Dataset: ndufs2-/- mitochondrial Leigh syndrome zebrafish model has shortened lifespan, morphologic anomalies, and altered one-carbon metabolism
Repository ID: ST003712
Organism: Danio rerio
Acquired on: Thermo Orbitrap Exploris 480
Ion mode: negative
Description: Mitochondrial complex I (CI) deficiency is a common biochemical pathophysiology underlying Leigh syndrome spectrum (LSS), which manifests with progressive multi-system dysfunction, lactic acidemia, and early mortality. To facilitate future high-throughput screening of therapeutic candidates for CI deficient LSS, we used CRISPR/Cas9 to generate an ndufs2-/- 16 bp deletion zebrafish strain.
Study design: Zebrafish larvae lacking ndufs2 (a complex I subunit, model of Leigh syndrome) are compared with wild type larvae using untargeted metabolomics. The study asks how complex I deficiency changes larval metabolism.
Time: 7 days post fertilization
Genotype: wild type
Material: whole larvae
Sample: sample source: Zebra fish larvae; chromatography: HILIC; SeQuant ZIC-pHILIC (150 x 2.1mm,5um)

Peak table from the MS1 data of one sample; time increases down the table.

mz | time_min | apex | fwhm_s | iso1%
348.157 | 1.66 | 9.2e5 | 4 | -
95.025 | 1.68 | 3.0e5 | 30 | -
807.503 | 1.68 | 2.8e5 | 10 | -
464.279 | 1.68 | 2.2e5 | 6 | -
282.081 | 1.71 | 1.7e6 | 14 | -
135.045 | 1.71 | 1.3e6 | 10 | -
206.083 | 1.71 | 4.6e5 | 10 | -
480.323 | 1.71 | 4.1e5 | 9 | -
131.072 | 1.71 | 3.6e5 | 11 | -
504.310 | 1.71 | 3.0e5 | 10 | -
516.309 | 1.71 | 2.2e5 | 7 | -
744.568 | 1.71 | 2.0e5 | 26 | -
818.593 | 1.73 | 7.8e5 | 39 | 46
556.327 | 1.73 | 3.4e5 | 54 | -
438.291 | 1.73 | 2.3e5 | 7 | -
255.236 | 1.73 | 1.8e5 | 13 | -
865.581 | 1.73 | 1.5e5 | 24 | -
193.000 | 1.73 | 1.0e5 | 6 | -
277.060 | 1.76 | 3.2e5 | 59 | -
149.995 | 1.76 | 2.1e5 | 10 | -
329.249 | 1.76 | 1.5e5 | 14 | -
257.240 | 1.78 | 1.7e5 | 9 | -
417.323 | 1.81 | 1.3e6 | 33 | -
243.136 | 1.81 | 1.6e5 | 13 | -
159.067 | 1.83 | 4.7e5 | 14 | -
484.955 | 1.85 | 1.2e5 | 34 | -
135.020 | 1.88 | 3.4e5 | 111 | -
257.240 | 1.88 | 1.9e5 | 14 | -
301.197 | 1.88 | 1.4e5 | 32 | -
792.578 | 1.88 | 1.2e5 | 17 | -
173.082 | 1.90 | 1.0e6 | 86 | -
561.272 | 1.90 | 2.1e5 | 53 | -
482.958 | 1.90 | 1.3e5 | 24 | -
151.062 | 1.90 | 1.3e5 | 100 | -
114.056 | 1.90 | 1.1e5 | 40 | -
458.895 | 1.92 | 1.6e5 | 20 | -
141.020 | 1.92 | 1.2e5 | 37 | -
494.853 | 1.92 | 1.1e5 | 27 | -
102.056 | 1.92 | 1.0e5 | 32 | -
847.562 | 1.95 | 2.5e5 | 26 | -
864.578 | 1.95 | 2.2e5 | 33 | -
456.898 | 1.95 | 1.7e5 | 24 | -
128.036 | 1.97 | 1.5e6 | 252 | 5
112.052 | 1.97 | 1.4e6 | 84 | -
285.272 | 1.97 | 2.2e5 | 17 | -
172.098 | 1.97 | 2.1e5 | 120 | -
261.135 | 1.97 | 1.4e5 | 36 | -
775.563 | 1.97 | 1.3e5 | 40 | -
490.859 | 1.97 | 1.2e5 | 23 | -
125.047 | 1.97 | 1.1e5 | 23 | -
472.911 | 1.97 | 1.0e5 | 30 | -
846.625 | 2.00 | 1.2e5 | 30 | -
143.037 | 2.00 | 1.1e5 | 46 | -
460.892 | 2.00 | 1.1e5 | 32 | -
424.934 | 2.00 | 1.1e5 | 26 | -
801.578 | 2.02 | 9.7e5 | 56 | -
122.025 | 2.02 | 1.9e5 | 113 | -
101.061 | 2.02 | 1.7e5 | 67 | -
492.856 | 2.02 | 1.5e5 | 27 | -
518.916 | 2.02 | 1.2e5 | 20 | -
875.594 | 2.02 | 1.2e5 | 13 | -
255.229 | 2.02 | 1.0e5 | 32 | -
135.971 | 2.04 | 5.3e5 | 13 | -
153.042 | 2.04 | 1.7e5 | 56 | -
465.943 | 2.04 | 1.1e5 | 33 | -
336.170 | 2.07 | 1.2e5 | 37 | -
109.041 | 2.07 | 1.0e5 | 29 | -
762.510 | 2.16 | 4.5e5 | 74 | -
791.544 | 2.16 | 3.2e5 | 53 | -
554.243 | 2.16 | 2.6e5 | 57 | -
829.609 | 2.16 | 1.8e5 | 26 | -
820.600 | 2.16 | 1.4e5 | 11 | -
128.026 | 2.21 | 1.0e5 | 46 | -
589.259 | 2.24 | 2.2e5 | 46 | -
285.271 | 2.24 | 1.8e5 | 14 | -
142.051 | 2.24 | 1.2e5 | 90 | -
257.240 | 2.26 | 2.0e5 | 13 | -
261.008 | 2.26 | 1.5e5 | 27 | -
526.212 | 2.26 | 1.4e5 | 70 | -
539.273 | 2.26 | 1.4e5 | 37 | -
162.903 | 2.26 | 1.3e5 | 11 | -
201.041 | 2.28 | 2.7e5 | 49 | -
795.552 | 2.28 | 2.3e5 | 16 | -
803.585 | 2.28 | 1.4e5 | 33 | -
274.057 | 2.28 | 1.4e5 | 139 | -
882.523 | 2.28 | 1.2e5 | 44 | -
191.020 | 2.28 | 1.2e5 | 57 | -
147.030 | 2.28 | 1.1e5 | 32 | -
516.309 | 2.28 | 1.0e5 | 11 | -
531.290 | 2.31 | 1.2e5 | 23 | -
411.148 | 2.31 | 1.2e5 | 51 | -
605.233 | 2.31 | 1.2e5 | 42 | -
761.519 | 2.31 | 1.1e5 | 14 | -
367.244 | 2.31 | 1.1e5 | 10 | -
136.943 | 2.33 | 7.4e5 | 19 | -
293.151 | 2.33 | 1.2e5 | 42 | -
367.178 | 2.33 | 1.2e5 | 16 | -
133.992 | 2.33 | 1.1e5 | 10 | -
171.030 | 2.35 | 2.4e5 | 83 | -
241.145 | 2.35 | 2.0e5 | 73 | -
540.266 | 2.35 | 1.6e5 | 59 | -
114.020 | 2.35 | 1.5e5 | 67 | -
241.181 | 2.35 | 1.4e5 | 52 | -
832.515 | 2.35 | 1.1e5 | 13 | -
766.541 | 2.35 | 1.1e5 | 39 | -
742.389 | 2.35 | 1.0e5 | 19 | -
194.013 | 2.35 | 1.0e5 | 14 | -
375.171 | 2.38 | 1.3e6 | 83 | -
790.541 | 2.38 | 6.6e5 | 69 | -
883.536 | 2.38 | 5.9e5 | 47 | -
909.552 | 2.38 | 4.5e5 | 43 | 59
538.269 | 2.38 | 4.4e5 | 63 | -
794.549 | 2.38 | 4.4e5 | 27 | -
836.547 | 2.38 | 3.5e5 | 47 | -
746.515 | 2.38 | 3.3e5 | 76 | -
763.513 | 2.38 | 2.8e5 | 70 | 38
558.334 | 2.38 | 2.3e5 | 64 | -
454.286 | 2.38 | 2.2e5 | 29 | -
881.520 | 2.38 | 2.2e5 | 21 | -
796.546 | 2.38 | 1.5e5 | 49 | -
544.846 | 2.38 | 1.3e5 | 103 | -
524.313 | 2.38 | 1.1e5 | 21 | -
208.065 | 2.40 | 8.5e5 | 96 | -
788.547 | 2.40 | 4.1e5 | 29 | 51
820.573 | 2.40 | 2.8e5 | 47 | -
510.238 | 2.40 | 2.7e5 | 69 | -
316.189 | 2.40 | 2.6e5 | 89 | -
187.062 | 2.40 | 2.3e5 | 117 | -
248.097 | 2.40 | 1.9e5 | 124 | -
528.833 | 2.40 | 1.7e5 | 21 | -
462.760 | 2.40 | 1.4e5 | 17 | -
162.894 | 2.40 | 1.3e5 | 67 | -
651.375 | 2.40 | 1.2e5 | 13 | -
498.290 | 2.40 | 1.1e5 | 30 | -
880.514 | 2.40 | 1.1e5 | 14 | -
553.283 | 2.40 | 1.0e5 | 24 | -
92.726 | 2.40 | 1.0e5 | 29 | -
855.505 | 2.40 | 1.0e5 | 19 | -
110.940 | 2.43 | 2.3e5 | 103 | -
348.160 | 2.43 | 1.6e5 | 81 | -
213.186 | 2.43 | 1.2e5 | 19 | -
439.303 | 2.43 | 1.1e5 | 14 | -
150.002 | 2.45 | 1.4e5 | 77 | -
462.258 | 2.45 | 1.4e5 | 97 | -
154.088 | 2.45 | 1.3e5 | 23 | -
527.308 | 2.45 | 1.1e5 | 31 | -
623.344 | 2.47 | 3.7e5 | 43 | -
810.531 | 2.47 | 3.1e5 | 46 | -
128.009 | 2.47 | 2.7e5 | 27 | -
502.293 | 2.47 | 2.1e5 | 31 | -
603.279 | 2.47 | 1.6e5 | 80 | -
526.836 | 2.47 | 1.2e5 | 67 | -
720.471 | 2.47 | 1.2e5 | 10 | -
840.533 | 2.47 | 1.1e5 | 29 | -
319.232 | 2.47 | 1.0e5 | 7 | -
523.288 | 2.47 | 1.0e5 | 23 | -
116.044 | 2.50 | 2.4e5 | 51 | -
255.088 | 2.50 | 1.6e5 | 51 | -
164.036 | 2.50 | 1.4e5 | 37 | -
298.239 | 2.50 | 1.2e5 | 47 | -
200.130 | 2.50 | 1.1e5 | 14 | -
242.050 | 2.52 | 4.8e5 | 38 | -
862.563 | 2.52 | 1.4e5 | 43 | -
480.322 | 2.52 | 1.2e5 | 26 | -
578.288 | 2.52 | 1.0e5 | 24 | -
187.025 | 2.54 | 1.5e5 | 67 | -
454.286 | 2.57 | 2.1e5 | 11 | -
171.013 | 2.57 | 1.9e5 | 54 | -
238.013 | 2.57 | 1.9e5 | 67 | -
283.268 | 2.57 | 1.5e5 | 16 | -
165.056 | 2.57 | 1.1e5 | 51 | -
266.016 | 2.59 | 1.7e5 | 59 | -
270.216 | 2.59 | 1.2e5 | 13 | -
298.248 | 2.59 | 1.2e5 | 9 | -
144.042 | 2.59 | 1.0e5 | 24 | -
166.051 | 2.62 | 7.4e5 | 30 | -
88.004 | 2.62 | 3.2e5 | 137 | -
114.937 | 2.64 | 1.4e6 | 24 | -
136.943 | 2.64 | 7.8e5 | 21 | -
116.935 | 2.64 | 6.5e5 | 28 | -
247.029 | 2.64 | 2.1e5 | 17 | -
149.906 | 2.64 | 1.8e5 | 11 | -
170.083 | 2.64 | 1.7e5 | 47 | -
330.168 | 2.64 | 1.3e5 | 63 | -
821.577 | 2.64 | 1.1e5 | 33 | -
220.029 | 2.66 | 6.5e5 | 50 | -
886.555 | 2.66 | 5.9e5 | 49 | 31
884.539 | 2.66 | 3.0e5 | 49 | -
376.175 | 2.66 | 2.1e5 | 70 | -
206.050 | 2.66 | 1.6e5 | 49 | -
530.830 | 2.66 | 1.4e5 | 86 | -
296.120 | 2.66 | 1.3e5 | 51 | -
113.025 | 2.69 | 4.3e5 | 159 | -
519.203 | 2.69 | 1.8e5 | 64 | -
215.033 | 2.69 | 1.3e5 | 109 | -
362.970 | 2.69 | 1.0e5 | 21 | -
228.034 | 2.71 | 4.4e5 | 54 | -
166.063 | 2.71 | 1.3e5 | 84 | -
240.994 | 2.73 | 5.3e5 | 53 | -
261.128 | 2.73 | 2.3e5 | 51 | -
506.890 | 2.73 | 1.6e5 | 110 | -
168.990 | 2.73 | 1.6e5 | 60 | -
130.932 | 2.73 | 1.5e5 | 37 | -
888.593 | 2.73 | 1.3e5 | 37 | -
240.000 | 2.73 | 1.2e5 | 51 | -
255.197 | 2.73 | 1.2e5 | 41 | -
480.321 | 2.73 | 1.0e5 | 6 | -
96.970 | 2.76 | 1.3e6 | 99 | -
117.020 | 2.76 | 8.7e5 | 197 | -
102.010 | 2.76 | 2.8e5 | 142 | -
203.020 | 2.76 | 2.7e5 | 63 | -
96.009 | 2.76 | 1.6e5 | 250 | -
212.093 | 2.76 | 9.9e4 | 48 | -
137.941 | 2.78 | 1.4e6 | 97 | -
85.030 | 2.78 | 4.0e5 | 78 | -
116.026 | 2.78 | 3.4e5 | 94 | -
257.991 | 2.78 | 2.5e5 | 26 | -
249.079 | 2.78 | 1.4e5 | 16 | -
152.987 | 2.78 | 1.3e5 | 17 | -
238.997 | 2.81 | 1.5e6 | 63 | -
311.071 | 2.81 | 4.2e5 | 93 | 22
547.296 | 2.81 | 4.0e5 | 63 | -
308.118 | 2.81 | 3.2e5 | 97 | -
454.286 | 2.81 | 2.1e5 | 24 | -
492.875 | 2.81 | 2.1e5 | 104 | -
461.250 | 2.81 | 1.8e5 | 47 | -
126.905 | 2.81 | 1.5e5 | 113 | -
83.025 | 2.81 | 1.3e5 | 107 | -
647.284 | 2.81 | 1.3e5 | 28 | -
858.524 | 2.81 | 1.2e5 | 41 | -
766.541 | 2.81 | 1.2e5 | 11 | -
470.263 | 2.81 | 1.1e5 | 58 | -
856.513 | 2.83 | 1.7e5 | 36 | -
247.113 | 2.83 | 1.6e5 | 97 | -
95.980 | 2.83 | 1.4e5 | 44 | -
319.232 | 2.83 | 1.4e5 | 16 | -
887.590 | 2.85 | 2.6e5 | 24 | -
631.310 | 2.85 | 2.6e5 | 91 | -
238.076 | 2.85 | 2.3e5 | 73 | -
285.272 | 2.85 | 2.0e5 | 106 | -
745.524 | 2.85 | 1.6e5 | 51 | -
221.082 | 2.85 | 1.5e5 | 111 | -
474.261 | 2.85 | 1.5e5 | 48 | -
498.327 | 2.85 | 1.4e5 | 94 | -
174.086 | 2.85 | 1.3e5 | 17 | -
227.093 | 2.85 | 1.2e5 | 31 | -
524.313 | 2.85 | 1.2e5 | 23 | -
185.155 | 2.85 | 1.1e5 | 20 | -
480.322 | 2.85 | 1.1e5 | 20 | -
111.020 | 2.88 | 6.5e5 | 40 | -
159.067 | 2.88 | 4.0e5 | 23 | -
102.056 | 2.88 | 1.1e5 | 41 | -
703.472 | 2.88 | 1.1e5 | 16 | -
183.103 | 2.88 | 1.1e5 | 19 | -
147.067 | 2.90 | 1.0e5 | 27 | -
164.036 | 2.92 | 1.3e5 | 77 | -
137.036 | 2.92 | 1.2e5 | 74 | -
303.234 | 2.92 | 1.2e5 | 16 | -
127.004 | 2.95 | 1.3e5 | 64 | -
332.038 | 2.95 | 1.2e5 | 36 | -
136.943 | 2.97 | 9.8e5 | 62 | -
194.050 | 2.97 | 2.0e5 | 74 | -
257.240 | 2.97 | 1.8e5 | 58 | -
227.129 | 2.97 | 1.2e5 | 44 | -
298.239 | 2.97 | 1.2e5 | 21 | -
299.260 | 2.97 | 1.1e5 | 40 | -
201.114 | 3.00 | 1.4e5 | 91 | -
367.178 | 3.00 | 1.2e5 | 26 | -
92.026 | 3.00 | 1.1e5 | 24 | -
570.276 | 3.02 | 1.1e5 | 34 | -
206.083 | 3.04 | 1.4e5 | 84 | -
233.013 | 3.07 | 1.2e5 | 23 | -
231.975 | 3.09 | 5.2e5 | 19 | -
178.074 | 3.09 | 1.7e5 | 60 | -
590.251 | 3.09 | 1.5e5 | 76 | -
152.011 | 3.09 | 1.1e5 | 23 | -
184.002 | 3.11 | 8.5e5 | 84 | -
98.967 | 3.11 | 4.5e5 | 91 | -
149.995 | 3.11 | 3.9e5 | 149 | -
215.964 | 3.11 | 1.3e5 | 51 | -
149.001 | 3.11 | 1.2e5 | 20 | -
315.182 | 3.11 | 1.2e5 | 53 | -
175.062 | 3.14 | 4.0e5 | 17 | -
523.256 | 3.14 | 3.4e5 | 97 | -
135.012 | 3.14 | 3.1e5 | 31 | -
139.938 | 3.14 | 2.5e5 | 100 | -
181.054 | 3.14 | 1.8e5 | 37 | -
136.949 | 3.14 | 1.6e5 | 88 | -
114.056 | 3.14 | 1.5e5 | 40 | -
217.031 | 3.14 | 1.3e5 | 43 | -
265.042 | 3.14 | 1.3e5 | 54 | -
189.114 | 3.14 | 1.2e5 | 24 | -
176.984 | 3.16 | 2.5e5 | 67 | -
127.040 | 3.16 | 1.5e5 | 77 | -
146.046 | 3.16 | 1.1e5 | 26 | -
227.166 | 3.16 | 1.0e5 | 24 | -
255.088 | 3.16 | 1.0e5 | 13 | -
318.150 | 3.16 | 1.0e5 | 6 | -
126.936 | 3.19 | 3.1e5 | 23 | -
96.960 | 3.19 | 2.9e5 | 17 | -
200.051 | 3.19 | 2.3e5 | 40 | -
132.955 | 3.19 | 1.2e5 | 50 | -
166.051 | 3.19 | 1.1e5 | 9 | -
241.076 | 3.19 | 1.1e5 | 30 | -
456.898 | 3.21 | 1.3e5 | 51 | -
510.885 | 3.21 | 1.3e5 | 96 | -
96.978 | 3.21 | 1.0e5 | 14 | -
161.082 | 3.23 | 3.8e5 | 59 | -
263.045 | 3.23 | 3.3e5 | 60 | -
205.083 | 3.23 | 1.8e5 | 49 | -
298.239 | 3.23 | 1.3e5 | 82 | -
144.067 | 3.23 | 1.2e5 | 66 | -
348.160 | 3.23 | 1.2e5 | 10 | -
296.120 | 3.23 | 1.1e5 | 9 | -
165.966 | 3.26 | 3.4e5 | 81 | -
128.933 | 3.26 | 1.9e5 | 17 | -
127.004 | 3.26 | 1.4e5 | 17 | -
278.090 | 3.26 | 1.3e5 | 89 | -
166.055 | 3.28 | 1.3e6 | 103 | -
326.271 | 3.28 | 1.6e5 | 162 | -
181.010 | 3.28 | 1.4e5 | 83 | -
156.998 | 3.28 | 1.0e5 | 39 | -
162.078 | 3.30 | 1.5e6 | 41 | -
198.054 | 3.30 | 6.1e5 | 44 | -
169.099 | 3.30 | 4.6e5 | 119 | -
227.068 | 3.30 | 2.5e5 | 56 | -
213.077 | 3.30 | 1.4e5 | 90 | -
511.288 | 3.30 | 1.1e5 | 20 | -
847.563 | 3.30 | 1.1e5 | 21 | -
339.200 | 3.33 | 6.7e5 | 96 | -
562.256 | 3.33 | 3.6e5 | 67 | -
747.499 | 3.33 | 3.1e5 | 62 | -
174.955 | 3.33 | 2.9e5 | 80 | -
547.286 | 3.33 | 2.7e5 | 61 | -
158.912 | 3.33 | 2.5e5 | 150 | -
719.468 | 3.33 | 2.3e5 | 61 | -
548.299 | 3.33 | 1.8e5 | 63 | -
582.259 | 3.33 | 1.6e5 | 63 | -
305.125 | 3.33 | 1.5e5 | 97 | -
210.041 | 3.33 | 1.4e5 | 84 | -
856.513 | 3.33 | 1.3e5 | 43 | -
540.852 | 3.33 | 1.3e5 | 70 | -
319.232 | 3.33 | 1.3e5 | 47 | -
474.926 | 3.33 | 1.1e5 | 34 | -
523.288 | 3.33 | 1.1e5 | 33 | -
254.221 | 3.33 | 1.0e5 | 11 | -
864.578 | 3.35 | 1.2e5 | 20 | -
156.031 | 3.35 | 1.1e5 | 36 | -
253.087 | 3.38 | 6.0e5 | 107 | -
223.925 | 3.38 | 2.7e5 | 83 | -
160.912 | 3.38 | 2.3e5 | 143 | -
881.520 | 3.38 | 1.5e5 | 53 | -
535.198 | 3.38 | 1.2e5 | 31 | -
189.985 | 3.40 | 5.6e5 | 64 | -
196.065 | 3.40 | 2.8e5 | 110 | -
182.989 | 3.40 | 2.5e5 | 133 | -
103.015 | 3.40 | 2.0e5 | 109 | -
270.936 | 3.40 | 1.1e5 | 46 | -
524.313 | 3.40 | 1.1e5 | 21 | -
205.959 | 3.42 | 4.9e5 | 77 | -
173.958 | 3.42 | 4.1e5 | 84 | -
173.046 | 3.42 | 3.8e5 | 59 | -
106.987 | 3.42 | 3.1e5 | 89 | -
199.062 | 3.42 | 2.6e5 | 74 | -
266.071 | 3.42 | 2.4e5 | 49 | -
254.962 | 3.42 | 2.3e5 | 39 | -
257.240 | 3.42 | 1.9e5 | 33 | -
156.002 | 3.42 | 1.6e5 | 96 | -
215.020 | 3.42 | 1.4e5 | 39 | -
136.992 | 3.42 | 1.3e5 | 17 | -
168.003 | 3.45 | 9.8e5 | 86 | -
116.929 | 3.45 | 8.8e5 | 99 | -
270.102 | 3.45 | 8.4e5 | 113 | 13
266.152 | 3.45 | 4.4e5 | 91 | -
269.042 | 3.45 | 2.8e5 | 13 | -
170.997 | 3.45 | 1.9e5 | 94 | -
149.992 | 3.47 | 1.1e6 | 80 | -
277.185 | 3.47 | 4.0e5 | 96 | -
312.173 | 3.47 | 3.1e5 | 94 | -
171.139 | 3.47 | 2.3e5 | 223 | -
238.109 | 3.47 | 1.5e5 | 106 | -
142.051 | 3.47 | 1.4e5 | 42 | -
227.093 | 3.50 | 2.4e5 | 11 | -
261.135 | 3.50 | 1.9e5 | 29 | -
130.958 | 3.52 | 3.0e5 | 84 | -
236.106 | 3.52 | 2.9e5 | 130 | -
99.007 | 3.52 | 2.4e5 | 90 | -
127.004 | 3.52 | 1.5e5 | 10 | -
118.051 | 3.52 | 1.2e5 | 16 | -
143.035 | 3.54 | 4.4e5 | 87 | -
199.171 | 3.54 | 2.5e5 | 173 | -
271.229 | 3.54 | 1.7e5 | 157 | -
461.250 | 3.54 | 1.4e5 | 16 | -
155.947 | 3.54 | 1.2e5 | 39 | -
144.042 | 3.54 | 1.1e5 | 59 | -
130.015 | 3.57 | 3.3e5 | 90 | -
216.015 | 3.57 | 2.2e5 | 101 | -
227.967 | 3.57 | 1.5e5 | 81 | -
224.060 | 3.57 | 1.4e5 | 52 | -
139.976 | 3.57 | 1.1e5 | 21 | -
